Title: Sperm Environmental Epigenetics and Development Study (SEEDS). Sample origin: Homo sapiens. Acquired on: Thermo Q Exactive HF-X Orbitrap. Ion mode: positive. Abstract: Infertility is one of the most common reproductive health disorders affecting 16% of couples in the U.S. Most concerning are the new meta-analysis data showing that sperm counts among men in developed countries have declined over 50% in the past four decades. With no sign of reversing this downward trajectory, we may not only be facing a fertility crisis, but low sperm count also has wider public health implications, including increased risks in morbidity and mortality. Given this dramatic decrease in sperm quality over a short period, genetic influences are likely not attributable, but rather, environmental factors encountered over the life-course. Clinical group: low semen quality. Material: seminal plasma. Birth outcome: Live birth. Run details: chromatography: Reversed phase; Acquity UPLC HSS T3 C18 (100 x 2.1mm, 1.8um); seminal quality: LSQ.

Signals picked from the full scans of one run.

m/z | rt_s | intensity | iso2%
304.225 | 413 | 8.2e5 | -
732.854 | 416 | 1.4e6 | -
122.975 | 416 | 1.2e6 | -
139.073 | 418 | 2.1e7 | -
163.977 | 418 | 1.9e7 | -
134.997 | 418 | 1.0e7 | -
166.985 | 418 | 1.0e7 | -
153.034 | 418 | 1.3e6 | -
732.604 | 418 | 1.3e6 | -
506.286 | 420 | 4.5e6 | -
486.026 | 420 | 3.7e6 | -
129.091 | 420 | 1.4e6 | -
231.688 | 421 | 8.8e6 | -
436.244 | 421 | 6.4e6 | -
563.308 | 421 | 3.6e6 | -
300.217 | 421 | 3.4e6 | -
240.159 | 421 | 2.3e6 | -
462.369 | 421 | 2.2e6 | -
508.302 | 423 | 1.7e7 | -
272.186 | 423 | 2.2e6 | -
777.390 | 423 | 1.7e6 | -
500.530 | 423 | 9.7e5 | -
677.583 | 424 | 1.2e6 | -
677.835 | 424 | 1.1e6 | -
254.162 | 426 | 1.3e7 | -
193.084 | 426 | 5.2e6 | -
486.277 | 426 | 3.9e6 | -
396.274 | 427 | 1.8e7 | -
486.528 | 427 | 2.8e6 | -
232.696 | 429 | 5.7e6 | -
577.767 | 429 | 3.1e6 | -
577.517 | 429 | 2.7e6 | -
241.167 | 430 | 1.1e6 | -
621.522 | 432 | 1.0e6 | -
885.859 | 434 | 2.2e7 | -
737.716 | 434 | 1.7e7 | -
885.058 | 434 | 1.2e7 | -
886.060 | 434 | 1.2e7 | -
633.044 | 434 | 1.1e7 | -
255.170 | 434 | 4.3e6 | -
481.327 | 434 | 2.2e6 | -
639.190 | 435 | 2.3e7 | -
638.904 | 435 | 2.3e7 | -
632.758 | 435 | 1.9e7 | -
632.901 | 435 | 1.6e7 | -
632.614 | 435 | 1.5e7 | -
639.333 | 435 | 1.5e7 | -
479.275 | 435 | 1.1e7 | -
559.292 | 435 | 9.8e6 | -
639.477 | 435 | 8.8e6 | -
559.417 | 435 | 8.7e6 | -
638.761 | 435 | 8.5e6 | -
559.167 | 435 | 7.3e6 | -
559.543 | 435 | 5.9e6 | -
639.620 | 435 | 3.8e6 | -
559.041 | 435 | 3.0e6 | -
761.219 | 435 | 2.1e6 | -
394.259 | 435 | 1.9e6 | -
621.321 | 435 | 1.7e6 | -
652.761 | 435 | 1.6e6 | -
754.373 | 435 | 1.5e6 | -
761.720 | 435 | 1.5e6 | -
621.120 | 435 | 1.5e6 | -
620.919 | 435 | 1.2e6 | -
913.664 | 435 | 9.6e5 | -
894.664 | 437 | 2.3e7 | -
745.053 | 437 | 1.9e7 | -
893.863 | 437 | 1.3e7 | -
894.865 | 437 | 1.2e7 | -
211.144 | 437 | 5.9e6 | -
794.003 | 437 | 2.8e6 | -
82.819 | 437 | 1.9e6 | -
905.048 | 437 | 1.2e6 | -
754.540 | 437 | 1.2e6 | -
913.463 | 437 | 9.9e5 | -
898.862 | 437 | 9.5e5 | -
621.722 | 437 | 8.6e5 | -
902.054 | 437 | 8.3e5 | -
134.997 | 438 | 8.9e6 | -
479.312 | 438 | 6.3e6 | -
803.009 | 438 | 4.6e6 | -
802.808 | 438 | 3.7e6 | -
803.210 | 438 | 3.5e6 | -
803.410 | 438 | 2.1e6 | -
166.985 | 440 | 1.0e7 | -
239.089 | 440 | 1.0e7 | -
217.107 | 440 | 1.4e6 | -
508.302 | 442 | 1.4e7 | -
408.238 | 442 | 8.9e6 | -
226.141 | 442 | 1.0e6 | -
205.139 | 443 | 3.6e6 | -
438.551 | 445 | 2.6e6 | -
163.977 | 446 | 2.0e7 | -
132.958 | 446 | 1.2e7 | -
525.329 | 446 | 3.6e6 | -
409.270 | 446 | 3.1e6 | -
625.325 | 446 | 1.8e6 | -
497.323 | 446 | 1.8e6 | -
438.249 | 446 | 1.6e6 | -
800.401 | 446 | 1.1e6 | -
377.280 | 448 | 8.0e6 | -
624.722 | 448 | 3.9e6 | -
624.923 | 448 | 3.6e6 | -
780.902 | 448 | 3.1e6 | -
780.651 | 448 | 3.1e6 | -
625.124 | 448 | 2.8e6 | -
780.400 | 448 | 1.6e6 | -
781.404 | 448 | 1.3e6 | -
520.937 | 448 | 8.7e5 | -
624.521 | 449 | 2.1e6 | -
410.254 | 451 | 1.2e7 | -
241.068 | 451 | 7.5e6 | -
482.278 | 451 | 4.1e6 | -
482.027 | 451 | 4.1e6 | -
651.845 | 451 | 1.2e6 | -
480.259 | 453 | 9.2e6 | -
219.142 | 454 | 1.7e7 | -
562.275 | 454 | 1.3e6 | -
166.985 | 456 | 1.2e7 | -
134.997 | 456 | 9.3e6 | -
310.189 | 456 | 2.5e6 | -
903.062 | 456 | 1.2e6 | -
740.979 | 457 | 5.9e6 | -
741.380 | 457 | 4.2e6 | -
394.259 | 457 | 3.8e6 | -
624.722 | 457 | 3.2e6 | -
740.779 | 457 | 2.7e6 | -
632.805 | 457 | 2.6e6 | -
741.581 | 457 | 2.5e6 | -
624.521 | 457 | 1.9e6 | -
633.056 | 457 | 1.4e6 | -
439.560 | 457 | 1.3e6 | -
926.224 | 457 | 1.3e6 | -
903.262 | 457 | 1.3e6 | -
566.777 | 457 | 1.3e6 | -
752.551 | 457 | 9.8e5 | -
508.302 | 459 | 1.3e7 | -
741.180 | 459 | 5.2e6 | -
465.260 | 459 | 1.4e6 | -
482.275 | 460 | 8.8e6 | -
749.985 | 460 | 7.6e6 | -
749.785 | 460 | 7.0e6 | -
750.186 | 460 | 5.9e6 | -
197.079 | 460 | 4.6e6 | -
749.584 | 460 | 4.1e6 | -
750.387 | 460 | 3.9e6 | -
311.196 | 460 | 3.5e6 | -
936.980 | 460 | 2.2e6 | -
752.719 | 460 | 1.0e6 | -
203.128 | 460 | 8.5e5 | -
173.029 | 462 | 2.3e7 | -
175.026 | 462 | 1.7e6 | -
396.274 | 462 | 1.5e6 | -
181.029 | 462 | 1.1e6 | -
132.958 | 464 | 1.3e7 | -
477.775 | 464 | 3.4e6 | -
477.524 | 464 | 3.3e6 | -
899.862 | 464 | 1.3e6 | -
749.885 | 464 | 1.2e6 | -
749.717 | 464 | 9.4e5 | -
462.260 | 465 | 1.8e7 | -
771.401 | 465 | 1.5e7 | -
617.322 | 465 | 1.5e7 | -
617.522 | 465 | 1.4e7 | -
617.723 | 465 | 7.9e6 | -
628.303 | 465 | 2.3e6 | -
899.660 | 465 | 1.8e6 | -
899.461 | 465 | 1.6e6 | -
899.260 | 465 | 1.2e6 | -
736.878 | 465 | 1.1e6 | -
736.627 | 465 | 9.4e5 | -
223.094 | 465 | 8.2e5 | -
166.985 | 467 | 1.2e7 | -
527.344 | 467 | 1.3e6 | -
274.201 | 469 | 4.2e6 | -
163.039 | 469 | 1.3e6 | -
181.084 | 470 | 1.4e6 | -
424.269 | 470 | 1.3e6 | -
482.278 | 472 | 4.4e6 | -
482.027 | 472 | 4.0e6 | -
213.110 | 472 | 1.1e6 | -
134.997 | 473 | 9.2e6 | -
611.648 | 473 | 1.5e6 | -
132.958 | 475 | 1.3e7 | -
479.275 | 475 | 2.4e6 | -
340.187 | 475 | 1.4e6 | -
908.265 | 475 | 1.3e6 | -
908.465 | 475 | 1.2e6 | -
420.275 | 475 | 1.1e6 | -
699.642 | 475 | 8.9e5 | -
846.833 | 475 | 8.4e5 | -
846.632 | 475 | 8.4e5 | -
705.862 | 475 | 8.2e5 | -
757.055 | 475 | 8.2e5 | -
700.143 | 477 | 1.4e6 | -
908.065 | 477 | 1.2e6 | -
673.585 | 477 | 9.2e5 | -
438.249 | 478 | 6.1e6 | -
218.146 | 478 | 4.1e6 | -
699.892 | 478 | 1.5e6 | -
275.168 | 480 | 2.5e6 | -
163.977 | 481 | 2.1e7 | -
118.123 | 481 | 1.9e7 | -
166.985 | 481 | 1.4e7 | -
169.084 | 481 | 5.8e6 | -
219.154 | 481 | 5.7e6 | -
161.012 | 481 | 2.2e6 | -
174.029 | 481 | 1.7e6 | -
129.091 | 481 | 1.5e6 | -
231.154 | 481 | 1.4e6 | -
599.046 | 481 | 1.1e6 | -
598.795 | 481 | 1.0e6 | -
183.099 | 481 | 9.2e5 | -
332.243 | 481 | 9.0e5 | -
596.553 | 481 | 8.2e5 | -
196.003 | 483 | 1.7e7 | -
438.551 | 483 | 2.7e6 | -
171.034 | 483 | 2.6e6 | -
408.238 | 483 | 2.0e6 | -
566.778 | 483 | 9.1e5 | -
245.157 | 485 | 5.1e6 | -
446.265 | 485 | 8.3e5 | -
477.775 | 486 | 2.8e6 | -
477.524 | 486 | 2.7e6 | -
410.254 | 486 | 1.2e6 | -
736.627 | 486 | 1.1e6 | -
233.157 | 488 | 1.5e7 | -
139.112 | 488 | 2.1e6 | -
454.316 | 488 | 1.4e6 | -
185.117 | 488 | 1.1e6 | -
207.099 | 489 | 6.7e6 | -
602.297 | 489 | 3.3e6 | -
163.075 | 489 | 3.3e6 | -
632.805 | 489 | 2.1e6 | -
803.756 | 489 | 2.0e6 | -
440.264 | 489 | 2.0e6 | -
167.107 | 489 | 1.9e6 | -
803.923 | 489 | 1.8e6 | -
804.257 | 489 | 9.4e5 | -
964.306 | 489 | 9.1e5 | -
232.149 | 491 | 1.4e7 | -
482.277 | 491 | 5.6e6 | -
480.259 | 491 | 4.2e6 | -
633.057 | 491 | 1.2e6 | -
796.418 | 491 | 1.0e6 | -
964.507 | 491 | 8.7e5 | -
699.892 | 493 | 1.4e6 | -
174.032 | 493 | 1.0e6 | -
964.707 | 493 | 8.9e5 | -
964.105 | 493 | 8.4e5 | -
536.262 | 494 | 4.3e6 | -
149.011 | 494 | 1.4e6 | -
622.126 | 494 | 1.3e6 | -
803.588 | 494 | 1.2e6 | -
233.157 | 496 | 6.3e6 | -
461.301 | 496 | 3.4e6 | -
621.724 | 496 | 3.1e6 | -
621.523 | 496 | 3.0e6 | -
776.652 | 496 | 2.0e6 | -
621.322 | 496 | 1.9e6 | -
618.122 | 496 | 1.9e6 | -
617.921 | 496 | 1.8e6 | -
772.400 | 496 | 1.3e6 | -
618.323 | 496 | 1.2e6 | -
617.720 | 496 | 1.2e6 | -
439.221 | 496 | 9.7e5 | -
173.029 | 497 | 2.3e7 | -
437.301 | 497 | 2.1e7 | -
166.985 | 497 | 1.6e7 | -
132.958 | 497 | 1.4e7 | -
134.997 | 497 | 9.3e6 | -
438.249 | 497 | 2.9e6 | -
497.286 | 497 | 2.0e6 | -
621.925 | 497 | 1.8e6 | -
772.652 | 497 | 1.2e6 | -
618.524 | 497 | 1.1e6 | -
237.110 | 499 | 1.3e6 | -
776.401 | 499 | 1.2e6 | -
286.201 | 500 | 1.2e7 | -
482.027 | 500 | 7.0e6 | -
482.277 | 500 | 6.5e6 | -
374.171 | 500 | 6.5e6 | -
396.153 | 500 | 4.1e6 | -
279.159 | 500 | 4.0e6 | -
319.152 | 500 | 3.7e6 | -
776.903 | 500 | 2.3e6 | -
480.259 | 500 | 1.1e6 | -
435.285 | 502 | 1.1e7 | -
289.180 | 502 | 1.0e7 | -
325.201 | 502 | 9.3e6 | -
307.190 | 502 | 6.6e6 | -
407.327 | 502 | 5.1e6 | -
452.264 | 502 | 1.7e6 | -
420.274 | 502 | 1.3e6 | -
665.325 | 502 | 8.3e5 | -
223.130 | 503 | 8.1e5 | -
502.266 | 505 | 5.6e6 | -
185.115 | 505 | 3.2e6 | -
167.104 | 505 | 1.1e6 | -
482.781 | 507 | 2.0e6 | -
483.032 | 507 | 1.2e6 | -
514.280 | 508 | 2.2e7 | -
503.250 | 508 | 4.8e6 | -
536.262 | 508 | 9.4e5 | -
127.035 | 510 | 5.5e6 | -
195.099 | 510 | 3.8e6 | -
103.075 | 510 | 3.6e6 | -
409.233 | 510 | 2.6e6 | -
166.985 | 511 | 1.6e7 | -
516.296 | 511 | 4.5e6 | -
574.297 | 511 | 3.7e6 | -
172.033 | 511 | 2.3e6 | -
404.183 | 511 | 1.3e6 | -
181.029 | 511 | 1.1e6 | -
843.433 | 511 | 8.3e5 | -
163.977 | 513 | 2.3e7 | -
132.958 | 513 | 1.4e7 | -
357.188 | 513 | 9.0e6 | -
482.278 | 513 | 6.4e6 | -
368.207 | 513 | 5.8e6 | -
136.990 | 513 | 5.5e6 | -
482.027 | 513 | 5.4e6 | -
281.175 | 513 | 2.8e6 | -
263.164 | 513 | 2.3e6 | -
141.055 | 513 | 1.5e6 | -
843.633 | 513 | 1.2e6 | -
843.835 | 513 | 9.6e5 | -
315.195 | 515 | 3.4e6 | -
297.185 | 515 | 2.9e6 | -
333.206 | 515 | 2.2e6 | -
351.217 | 515 | 1.8e6 | -
574.967 | 516 | 1.8e6 | -
338.196 | 518 | 6.1e6 | -
405.311 | 518 | 3.8e6 | -
776.652 | 518 | 1.7e6 | -
621.523 | 518 | 1.6e6 | -
504.282 | 518 | 1.3e6 | -
700.129 | 518 | 1.2e6 | -
621.322 | 518 | 1.1e6 | -
584.286 | 519 | 1.9e6 | -
239.125 | 519 | 1.0e6 | -
473.287 | 521 | 3.6e6 | -
388.179 | 521 | 1.1e6 | -
289.183 | 522 | 1.6e7 | -
229.141 | 522 | 6.6e6 | -
516.296 | 522 | 1.5e6 | -
532.291 | 524 | 2.1e6 | -
352.248 | 526 | 6.4e6 | -
163.133 | 526 | 3.6e6 | -
502.266 | 526 | 1.6e6 | -
165.089 | 526 | 8.4e5 | -
410.217 | 527 | 4.4e6 | -
487.255 | 527 | 3.4e6 | -
488.276 | 527 | 3.1e6 | -
462.260 | 529 | 7.6e6 | -
310.201 | 529 | 2.5e6 | -
266.162 | 529 | 1.5e6 | -
696.144 | 529 | 8.8e5 | -
330.227 | 530 | 6.6e6 | -
350.233 | 530 | 3.0e6 | -
161.096 | 530 | 2.2e6 | -
461.301 | 530 | 2.2e6 | -
801.090 | 530 | 1.3e6 | -
245.985 | 530 | 1.2e6 | -
695.893 | 530 | 1.2e6 | -
653.357 | 530 | 8.7e5 | -
158.964 | 530 | 8.2e5 | -
98.984 | 532 | 7.4e6 | -
155.047 | 532 | 2.7e6 | -
800.923 | 532 | 9.3e5 | -
273.167 | 534 | 2.5e6 | -
793.920 | 534 | 9.7e5 | -
794.086 | 534 | 9.1e5 | -
265.155 | 535 | 4.6e6 | -
436.330 | 535 | 9.1e5 | -
662.161 | 537 | 1.3e7 | -
798.186 | 537 | 5.3e6 | -
88.219 | 537 | 5.3e6 | -
662.328 | 537 | 5.1e6 | -
991.736 | 537 | 4.6e6 | -
801.380 | 537 | 4.6e6 | -
804.574 | 537 | 4.3e6 | -
797.986 | 537 | 3.8e6 | -
991.987 | 537 | 3.6e6 | -
801.580 | 537 | 3.1e6 | -
798.586 | 537 | 3.0e6 | -
349.201 | 537 | 2.1e6 | -
551.333 | 537 | 2.1e6 | -
662.495 | 537 | 2.0e6 | -
331.190 | 537 | 2.0e6 | -
790.586 | 537 | 1.4e6 | -
461.265 | 537 | 1.2e6 | -
463.317 | 538 | 4.0e6 | -
223.157 | 538 | 3.3e6 | -
195.087 | 538 | 1.4e6 | -
233.078 | 540 | 1.1e7 | -
223.130 | 540 | 3.3e6 | -
345.167 | 540 | 3.2e6 | -
149.060 | 540 | 2.2e6 | -
213.110 | 540 | 2.2e6 | -
